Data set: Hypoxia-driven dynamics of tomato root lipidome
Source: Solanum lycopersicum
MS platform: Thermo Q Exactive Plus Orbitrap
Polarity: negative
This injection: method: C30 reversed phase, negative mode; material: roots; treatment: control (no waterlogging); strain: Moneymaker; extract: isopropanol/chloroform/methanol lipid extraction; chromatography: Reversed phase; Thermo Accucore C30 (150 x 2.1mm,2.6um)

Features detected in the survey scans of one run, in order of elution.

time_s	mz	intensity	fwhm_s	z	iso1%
59	157.0108	3.2e5	8	-	-
59	433.1722	3.1e5	9	-	-
59	259.1189	3.1e5	9	-	-
59	155.0704	3.0e5	14	-	-
59	192.9958	3.0e5	8	-	-
59	193.0500	3.0e5	9	-	-
59	321.1113	3.0e5	8	-	-
59	403.1977	3.0e5	11	-	-
59	491.2141	2.9e5	11	-	-
59	301.1202	2.7e5	11	-	-
59	477.2347	2.7e5	13	-	-
59	183.0655	2.5e5	14	-	-
59	507.2453	2.5e5	13	-	-
59	249.0616	2.5e5	11	-	-
59	261.0981	2.5e5	9	-	-
59	115.0387	2.5e5	24	-	-
59	279.1277	2.4e5	9	-	-
59	166.0501	2.4e5	14	-	-
59	200.1287	2.3e5	9	-	-
59	240.1008	2.3e5	10	-	-
59	251.0693	2.3e5	6	-	-
59	283.1190	2.2e5	8	-	-
59	419.1564	2.2e5	11	-	-
59	267.1241	2.2e5	9	-	-
59	445.1721	2.1e5	11	-	-
59	127.0389	2.1e5	19	-	-
59	275.1503	2.1e5	9	-	-
59	237.0533	2.1e5	6	-	-
59	291.1453	2.0e5	9	-	-
59	154.0500	2.0e5	11	-	-
59	303.0538	2.0e5	6	-	-
59	389.1826	1.9e5	8	-	-
59	190.0503	1.8e5	6	-	-
59	319.1314	1.8e5	10	-	-
59	263.1137	1.8e5	6	-	-
59	475.2185	1.7e5	9	-	-
59	623.2404	1.7e5	13	-	-
59	431.1924	1.6e5	11	-	-
59	359.1717	1.6e5	6	-	-
59	387.2029	1.5e5	11	-	-
59	169.0498	1.4e5	16	-	-
59	355.1767	1.4e5	16	-	-
59	401.1819	1.3e5	6	-	-
61	245.1395	5.0e5	13	-	-
61	479.2141	4.9e5	9	-	-
61	241.1083	4.8e5	9	-	-
61	238.0720	4.7e5	9	-	-
61	301.1659	4.5e5	13	-	-
61	143.0703	4.5e5	14	-	-
61	303.1451	4.5e5	13	-	-
61	163.0391	4.3e5	8	-	-
61	115.0195	4.1e5	6	-	-
61	493.2299	4.0e5	14	-	-
61	135.0440	3.7e5	6	-	-
61	273.1347	3.7e5	9	-	-
61	271.1554	3.7e5	11	-	-
61	167.1069	3.7e5	6	-	-
61	285.1711	3.6e5	14	-	-
61	122.0235	3.6e5	11	-	-
61	301.1296	3.5e5	9	-	-
61	231.1236	3.5e5	8	-	-
61	323.1866	3.4e5	9	-	-
61	311.1505	3.4e5	9	-	-
61	341.1972	3.3e5	11	-	-
61	569.2448	3.3e5	6	-	-
61	343.2129	3.2e5	19	-	-
61	259.1553	3.2e5	8	-	-
61	209.0809	3.2e5	8	-	-
61	347.1717	3.1e5	8	-	-
61	207.0658	3.0e5	11	-	-
61	103.0387	3.0e5	19	-	-
61	273.0901	3.0e5	8	-	-
61	327.1819	2.9e5	8	-	-
61	136.0393	2.6e5	6	-	-
61	155.1068	2.6e5	9	-	-
61	154.0137	2.5e5	11	-	-
61	583.2609	2.4e5	6	-	-
61	247.1187	2.4e5	14	-	-
61	357.1924	2.3e5	8	-	-
61	275.1139	2.3e5	6	-	-
61	243.0874	2.3e5	11	-	-
61	299.1866	2.2e5	13	-	-
61	263.1289	2.1e5	11	-	-
61	393.1771	2.1e5	8	-	-
61	297.1346	2.1e5	8	-	-
61	273.0983	2.0e5	8	-	-
61	153.0912	2.0e5	8	-	-
61	287.1137	1.9e5	6	-	-
61	281.1409	1.8e5	11	-	-
61	180.9207	1.8e5	6	-	-
61	289.0698	1.8e5	6	-	-
61	375.1666	1.8e5	11	-	-
61	611.2559	1.6e5	9	-	-
61	151.1119	1.6e5	6	-	-
63	235.1702	4.6e5	11	-	-
63	305.1180	4.2e5	11	-	-
63	181.0863	3.9e5	9	-	-
63	217.1442	3.0e5	11	-	-
63	125.0959	3.0e5	13	-	-
63	241.0869	2.5e5	6	-	-
